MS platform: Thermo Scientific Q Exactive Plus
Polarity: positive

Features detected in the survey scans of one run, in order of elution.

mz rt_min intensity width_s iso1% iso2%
394.2469 9.07 3.2e6 4 58 -
399.9224 9.07 2.7e6 4 62 -
575.8431 9.07 2.6e6 6 59 -
388.5714 9.07 2.0e6 4 63 -
567.3297 9.07 1.5e6 5 59 -
519.2433 9.07 1.2e6 4 27 -
569.8348 9.07 6.1e5 8 - -
613.3972 9.07 5.6e5 3 69 -
450.7724 9.09 2.4e6 4 41 -
442.2591 9.09 8.6e5 4 45 -
444.2622 9.09 8.4e5 8 34 -
580.3375 9.11 5.2e5 3 53 -
540.3479 9.11 5.2e5 5 58 -
591.8476 9.13 5.3e5 9 42 -
403.2468 9.17 3.6e6 3 62 -
305.1860 9.17 2.0e6 6 18 3
597.8560 9.17 1.8e6 7 65 -
180.1019 9.17 1.3e6 6 11 -
589.3426 9.17 1.2e6 5 60 -
410.2577 9.17 1.0e6 4 48 -
591.3458 9.17 1.0e6 9 22 -
641.3540 9.17 7.0e5 3 39 -
635.4097 9.17 6.0e5 2 62 -
421.9248 9.17 5.0e5 3 - -
404.5823 9.17 4.6e5 4 45 -
343.1629 9.17 4.4e5 4 - -
481.3162 9.18 4.7e5 9 39 -
398.9066 9.18 4.6e5 4 63 -
500.2387 9.19 5.9e5 4 26 -
472.7854 9.22 2.0e6 5 49 -
464.2722 9.22 8.6e5 4 44 -
466.2753 9.22 7.5e5 10 44 -
562.3613 9.22 4.9e5 5 60 -
563.2697 9.23 1.1e6 5 28 -
550.2490 9.23 6.2e5 12 30 -
448.3419 9.23 5.0e5 4 30 -
184.1153 9.25 1.8e6 4 9 -
613.3589 9.25 8.6e5 8 69 -
444.2941 9.25 4.3e5 3 76 -
626.3795 9.26 2.5e6 4 60 -
424.9332 9.27 2.1e6 5 65 -
619.8692 9.27 1.6e6 6 60 -
413.5822 9.27 8.9e5 4 56 -
611.3567 9.27 8.9e5 6 59 -
419.2576 9.27 8.8e5 4 50 -
503.3295 9.29 5.0e5 3 38 -
422.2540 9.30 5.3e5 3 - -
414.3062 9.31 4.4e5 8 20 -
635.3718 9.33 8.3e5 7 59 -
623.3437 9.33 6.6e5 4 32 -
484.3064 9.33 4.9e5 10 61 -
584.3747 9.33 4.7e5 4 64 -
648.3924 9.34 2.3e6 4 71 -
420.2282 9.34 2.3e6 4 27 -
494.7984 9.34 2.1e6 4 52 -
472.2441 9.34 1.0e6 5 27 -
486.2851 9.34 8.9e5 4 48 -
488.2882 9.34 7.1e5 9 55 -
458.9691 9.34 6.6e5 3 83 -
650.3954 9.35 3.4e6 6 61 -
641.8822 9.35 1.3e6 6 60 -
428.2575 9.35 1.3e6 5 54 -
433.9331 9.35 1.2e6 6 62 -
633.3687 9.35 6.8e5 5 70 -
439.6085 9.37 3.6e6 6 67 -
422.5818 9.37 7.4e5 5 69 -
279.1804 9.37 7.4e5 10 14 -
389.1230 9.38 5.6e5 4 - -
406.1497 9.38 5.3e5 4 - -
296.2069 9.38 4.7e5 10 18 -
607.2956 9.39 1.0e6 4 27 -
594.2755 9.39 6.6e5 11 - -
436.9294 9.39 5.8e5 4 - -
431.2539 9.39 4.7e5 3 59 -
498.9814 9.39 4.3e5 10 72 -
625.3590 9.41 3.8e6 4 42 10
329.1020 9.41 2.7e6 5 18 -
473.6442 9.42 6.9e5 3 63 -
465.9511 9.42 4.7e5 4 54 -
678.9187 9.43 2.7e6 4 68 -
670.4054 9.43 1.6e6 4 68 -
657.3847 9.43 6.5e5 8 72 -
672.4084 9.45 2.6e6 7 60 -
516.8113 9.45 2.0e6 5 54 -
442.9329 9.45 1.6e6 5 66 -
448.6084 9.45 1.5e6 6 65 -
663.8952 9.45 9.7e5 6 56 -
437.2572 9.45 9.2e5 5 76 -
508.2981 9.45 8.8e5 4 52 -
444.2683 9.45 5.5e5 7 74 -
655.3822 9.45 5.4e5 5 60 -
531.2808 9.46 2.8e6 6 30 6
472.2441 9.46 9.3e5 7 27 -
510.3011 9.46 8.8e5 6 49 -
136.0215 9.47 1.1e6 11 8 -
451.6043 9.47 8.5e5 4 - -
445.9291 9.47 5.0e5 3 70 -
239.1025 9.49 1.1e6 6 13 -
591.3173 9.50 2.7e6 4 37 -
488.3193 9.50 8.4e5 3 64 -
679.3973 9.50 6.7e5 6 69 -
513.6569 9.50 6.4e5 8 60 -
700.9313 9.51 2.9e6 4 64 -
694.4213 9.51 2.6e6 6 61 -
692.4180 9.51 1.4e6 4 82 -
685.9080 9.51 1.0e6 6 63 -
617.3304 9.51 8.5e5 5 39 -
458.9436 9.51 7.7e5 7 72 -
480.6262 9.51 5.7e5 4 55 -
457.6081 9.53 2.1e6 5 62 -
463.2836 9.53 1.9e6 6 70 -
451.9327 9.53 1.5e6 5 60 -
651.3217 9.54 1.1e6 4 35 -
638.3015 9.54 6.4e5 10 - -
538.8242 9.55 1.8e6 4 50 -
530.3110 9.55 9.1e5 4 53 -
466.2791 9.55 7.7e5 3 - -
460.6046 9.55 6.9e5 3 69 -
532.3140 9.57 7.0e5 7 48 -
731.4579 9.58 3.3e6 4 68 -
722.9448 9.58 1.0e6 4 77 -
714.4313 9.58 5.4e5 4 82 -
502.9941 9.58 5.2e5 3 91 -
473.9533 9.58 5.0e5 9 49 -
222.1854 9.59 8.7e5 5 15 -
477.9592 9.61 1.8e6 6 65 -
472.2836 9.61 1.6e6 5 82 -
466.6082 9.61 1.2e6 5 66 -
716.4344 9.61 1.2e6 7 60 -
351.2278 9.61 6.2e5 4 23 -
329.1020 9.63 1.5e6 4 19 -
473.6189 9.63 8.6e5 8 - -
480.9556 9.63 7.6e5 3 - -
475.2801 9.63 5.8e5 3 71 -
569.3505 9.65 3.4e6 4 59 -
560.8374 9.65 1.4e6 5 53 -
552.3239 9.65 7.1e5 4 48 -
753.4709 9.66 2.7e6 3 73 -
744.9576 9.66 6.6e5 4 70 -
518.0044 9.66 5.4e5 2 47 -
738.4474 9.67 7.7e5 6 71 -
554.3272 9.67 6.8e5 8 59 -
695.3479 9.67 6.5e5 5 39 -
492.6344 9.69 2.0e6 6 74 -
486.9587 9.69 2.0e6 5 71 -
481.2839 9.69 1.5e6 5 67 -
901.5943 9.70 1.0e6 4 55 -
488.2941 9.70 8.5e5 7 67 -
901.3438 9.70 7.6e5 4 115 -
495.6305 9.70 7.4e5 4 - -
682.3275 9.70 5.3e5 10 32 -
489.9554 9.70 5.0e5 4 80 -
901.0933 9.70 4.5e5 4 - -
775.4839 9.73 1.7e6 4 80 -
343.1914 9.73 6.9e5 3 28 -
766.9708 9.73 4.9e5 4 71 -
532.6793 9.73 4.8e5 2 - -
591.3635 9.74 3.1e6 4 56 -
582.8503 9.74 1.3e6 5 58 -
574.3371 9.74 6.1e5 5 62 -
529.2651 9.74 5.0e5 5 32 -
507.3099 9.75 1.9e6 6 76 -
501.6342 9.75 1.8e6 5 73 -
495.9591 9.75 1.3e6 5 68 -
760.4606 9.75 7.5e5 6 67 -
502.9695 9.77 9.0e5 7 77 -
576.3401 9.77 6.2e5 7 65 -
190.0863 9.78 7.8e5 5 - -
510.3064 9.78 7.4e5 4 - -
504.6309 9.78 5.5e5 4 87 -
625.3592 9.79 7.8e5 7 37 -
739.3741 9.79 6.7e5 3 37 -
797.4971 9.81 1.1e6 4 78 -
521.9852 9.82 1.8e6 6 75 -
516.3097 9.82 1.8e6 5 70 -
517.6448 9.82 8.8e5 6 75 -
782.4739 9.82 5.0e5 6 82 -
613.3766 9.84 2.5e6 4 60 -
510.6350 9.84 1.2e6 6 89 -
604.8633 9.84 9.7e5 5 63 -
596.3504 9.84 6.5e5 6 42 -
524.9814 9.85 5.9e5 4 - -
519.3062 9.85 5.5e5 3 87 -
819.5100 9.86 9.4e5 4 91 -
598.3532 9.86 5.3e5 7 63 -
365.2045 9.88 1.0e6 4 38 -
409.2307 9.88 5.2e5 6 37 -
356.6911 9.88 4.4e5 5 42 -
536.6605 9.89 1.8e6 6 73 -
530.9849 9.90 1.9e6 4 80 -
525.3105 9.90 1.5e6 6 67 -
434.2570 9.90 5.4e5 5 24 -
635.3896 9.92 2.3e6 4 56 -
532.3197 9.92 9.5e5 7 73 -
626.8764 9.92 8.6e5 4 57 -
539.6568 9.92 6.9e5 3 - -
470.2283 9.92 5.4e5 4 - -
783.4001 9.92 4.3e5 5 41 -
841.5232 9.93 9.4e5 3 90 -
429.6048 9.93 6.5e5 6 64 -
412.7525 9.93 4.9e5 3 39 -
568.6785 9.93 4.7e5 3 24 -
417.2597 9.93 4.4e5 4 - -
293.1957 9.94 6.4e5 9 14 -
620.3662 9.94 6.0e5 6 54 -
770.3797 9.94 4.6e5 10 37 -
551.3359 9.96 1.9e6 6 79 -
545.6601 9.96 1.6e6 5 87 -
539.9854 9.96 1.3e6 6 81 -
84.0810 9.97 1.3e6 304 - -
546.9950 9.97 9.2e5 6 81 -
554.3323 9.98 5.9e5 4 - -
548.6565 9.98 5.3e5 3 67 -
332.2066 9.98 4.5e5 4 - -
657.4024 10.00 1.7e6 4 60 -
387.2174 10.00 1.4e6 5 41 -
444.2801 10.00 1.1e6 6 73 -
423.7587 10.00 7.9e5 4 48 -
424.0095 10.00 7.8e5 3 - -
648.8892 10.00 7.2e5 4 67 -
428.0155 10.00 6.5e5 4 68 -
428.2663 10.00 6.0e5 4 - -
378.7042 10.00 5.9e5 6 35 -
863.5361 10.00 5.5e5 4 87 -
476.2124 10.00 5.3e5 4 - -
640.3759 10.00 5.0e5 3 52 -
438.6046 10.00 4.4e5 6 65 -
844.4529 10.02 2.6e6 5 49 14
422.7304 10.02 1.8e6 5 37 -
566.0115 10.02 1.6e6 6 87 -
560.3359 10.02 1.5e6 5 84 -
554.6613 10.02 1.2e6 6 72 -
414.2170 10.02 1.2e6 4 44 -
330.1547 10.02 4.6e5 4 - -
569.0079 10.04 5.2e5 3 - -
642.3791 10.04 4.8e5 6 61 -
407.2797 10.04 4.3e5 6 - -
579.3513 10.05 3.3e6 4 90 -
451.7919 10.05 2.0e6 3 43 -
452.0427 10.05 1.8e6 3 - -
439.2729 10.05 1.4e6 3 - -
439.0221 10.05 1.2e6 4 45 -
434.7655 10.05 1.2e6 4 47 -
435.0163 10.05 1.1e6 3 - -
561.6704 10.05 9.1e5 6 78 -
443.5295 10.05 9.0e5 3 - -
885.5492 10.05 8.5e5 4 79 -
447.5353 10.05 8.3e5 4 61 -
443.2787 10.05 8.1e5 4 74 -
447.7862 10.05 7.0e5 3 - -
470.2283 10.06 6.4e5 5 27 -
384.2954 10.08 2.5e6 11 20 -
458.9553 10.08 2.0e6 5 73 -
679.4153 10.08 1.1e6 4 69 -
453.2800 10.08 6.6e5 5 64 -
670.9023 10.08 4.5e5 4 72 -
580.6866 10.09 1.7e6 5 76 -
367.2689 10.09 1.5e6 11 18 -
575.0110 10.09 1.4e6 4 92 -
569.3367 10.09 1.2e6 6 80 -
576.3455 10.10 8.1e5 6 85 -
583.6826 10.10 4.4e5 4 - -
463.0489 10.12 3.2e6 4 - -
594.0262 10.12 2.9e6 4 87 -
409.2304 10.12 1.9e6 5 37 -
450.0284 10.12 1.5e6 4 50 -
454.2850 10.12 1.5e6 4 49 -
458.7925 10.12 1.4e6 4 - -
458.5417 10.12 1.4e6 4 49 -
445.7717 10.12 1.4e6 4 53 -
450.2792 10.12 1.4e6 4 11 -
454.5359 10.12 1.2e6 4 22 -
446.0226 10.12 1.2e6 4 - -
293.1858 10.12 1.0e6 6 17 -
400.7172 10.12 7.1e5 5 40 -
907.5619 10.12 7.0e5 4 83 -
463.5503 10.12 6.8e5 4 - -
392.2038 10.12 4.8e5 6 36 -
444.7433 10.13 2.8e6 5 41 -
436.2300 10.13 1.4e6 4 48 -
888.4787 10.13 1.3e6 4 48 17
601.0372 10.14 3.5e6 6 91 -
473.6306 10.14 2.1e6 4 76 -
589.6861 10.14 1.3e6 5 82 -
595.3633 10.14 1.3e6 6 98 -
584.0114 10.14 9.7e5 5 90 -
701.4285 10.14 7.3e5 4 71 -
462.2797 10.14 4.7e5 6 78 -
591.0207 10.16 7.7e5 6 90 -
467.9551 10.16 6.9e5 5 9 -
398.2746 10.16 5.0e5 13 20 -
929.5754 10.16 4.5e5 4 90 -
470.3005 10.16 4.4e5 4 - -
620.0527 10.17 3.1e6 4 92 -
614.3772 10.17 2.9e6 4 99 -
465.2915 10.17 2.3e6 3 46 -
608.7017 10.17 2.3e6 3 94 -
469.5481 10.17 2.2e6 3 51 -
456.7782 10.17 2.0e6 3 47 -
461.2857 10.17 2.0e6 3 - -
461.0349 10.17 2.0e6 4 56 -
469.7990 10.17 1.9e6 3 - -
465.5424 10.17 1.8e6 3 - -
457.0293 10.17 1.8e6 3 - -
474.5569 10.17 1.0e6 4 - -
461.7872 10.17 4.4e5 3 - -
457.5308 10.17 4.4e5 4 - -
472.2439 10.18 8.5e5 4 30 -
615.7126 10.20 3.0e6 6 86 -
610.0374 10.20 1.1e6 6 87 -
604.3618 10.20 1.0e6 5 91 -
466.2932 10.21 9.2e5 5 50 -
598.6871 10.21 7.3e5 6 81 -
466.5440 10.21 7.0e5 4 - -
466.7564 10.22 3.4e6 4 47 -
472.2926 10.22 2.7e6 3 - -
472.0416 10.22 2.7e6 3 54 -
629.0526 10.22 2.7e6 3 101 -
488.3062 10.22 2.5e6 9 69 -
634.7282 10.22 2.5e6 4 99 -
467.7849 10.22 2.5e6 3 52 -
480.5547 10.22 2.5e6 4 64 -
476.2981 10.22 2.4e6 4 48 -
476.5489 10.22 2.4e6 3 - -
468.0358 10.22 2.4e6 4 16 -
623.3771 10.22 2.4e6 3 98 -
480.8055 10.22 2.2e6 4 30 -
431.2436 10.22 1.9e6 6 40 -
458.2433 10.22 1.8e6 4 46 -
485.5634 10.22 1.7e6 4 - -
422.7302 10.22 9.0e5 6 38 -
932.5049 10.22 7.9e5 4 51 13
605.6959 10.22 7.6e5 6 95 -
482.6306 10.22 7.1e5 5 76 -
477.0504 10.22 6.5e5 3 - -
476.9553 10.22 6.2e5 5 - -
723.4415 10.22 5.6e5 5 74 -
414.2170 10.22 5.3e5 6 48 -
468.5375 10.22 5.1e5 4 74 -
472.7940 10.22 5.1e5 5 - -
951.5890 10.22 4.5e5 4 92 -
607.3122 10.24 7.2e5 4 31 -
376.2328 10.24 5.8e5 4 - -
630.3882 10.25 2.6e6 6 96 -
624.7129 10.25 1.0e6 6 84 -
619.0373 10.25 9.0e5 5 91 -
119.0855 10.25 8.9e5 6 - -
613.3621 10.25 7.4e5 5 88 -
375.2013 10.25 7.1e5 7 21 -
460.2465 10.25 6.2e5 8 41 -
477.5507 10.26 1.1e6 6 - -
477.3014 10.26 1.0e6 6 52 -
460.2729 10.26 5.0e5 5 48 -
478.2906 10.26 4.4e5 7 55 -
464.5304 10.26 4.4e5 5 69 -
491.5613 10.28 3.1e6 4 49 -
483.2990 10.28 3.0e6 4 - -
491.8122 10.28 3.0e6 4 - -
483.0482 10.28 3.0e6 4 62 -
487.5555 10.28 3.0e6 4 37 -
478.7915 10.28 2.8e6 4 50 -
487.3048 10.28 2.7e6 4 55 -
479.0424 10.28 2.5e6 4 18 -
496.5700 10.28 2.0e6 4 - -
649.4036 10.28 1.9e6 4 99 -
643.7281 10.28 1.8e6 4 102 -
638.0526 10.28 1.7e6 4 79 -
483.8004 10.28 8.6e5 4 - -
620.3716 10.28 7.6e5 6 80 -
488.0569 10.28 7.2e5 4 - -
479.5442 10.28 6.1e5 3 73 -
492.3142 10.28 4.9e5 4 - -
502.9813 10.29 2.0e6 5 82 -
491.6307 10.29 5.4e5 6 86 -
745.4550 10.29 5.0e5 3 66 -
467.3366 10.29 4.8e5 4 - -
488.7696 10.30 3.4e6 4 46 -
645.0635 10.30 2.2e6 6 95 -
480.2562 10.30 1.8e6 4 45 -
639.3884 10.30 8.9e5 6 93 -
628.0379 10.30 6.8e5 5 91 -
374.1809 10.30 6.2e5 4 - -
471.2799 10.30 5.3e5 9 56 -
635.3815 10.30 4.7e5 7 - -
438.2332 10.30 4.4e5 10 - -
494.3055 10.32 2.9e6 4 - -
502.8186 10.32 2.8e6 4 59 -
494.0546 10.32 2.6e6 4 66 -
498.5619 10.32 2.6e6 4 - -
669.7545 10.32 2.6e6 4 114 -
498.3111 10.32 2.5e6 4 59 -
489.7980 10.32 2.4e6 4 62 -
658.4034 10.32 1.5e6 4 105 -
664.0789 10.32 1.4e6 4 107 -
652.7279 10.32 1.1e6 4 90 -
488.8076 10.32 8.4e5 6 - -
633.7128 10.32 7.4e5 5 118 -
494.8069 10.32 6.8e5 4 - -
475.5367 10.32 5.9e5 5 57 -
484.3007 10.32 5.3e5 5 - -
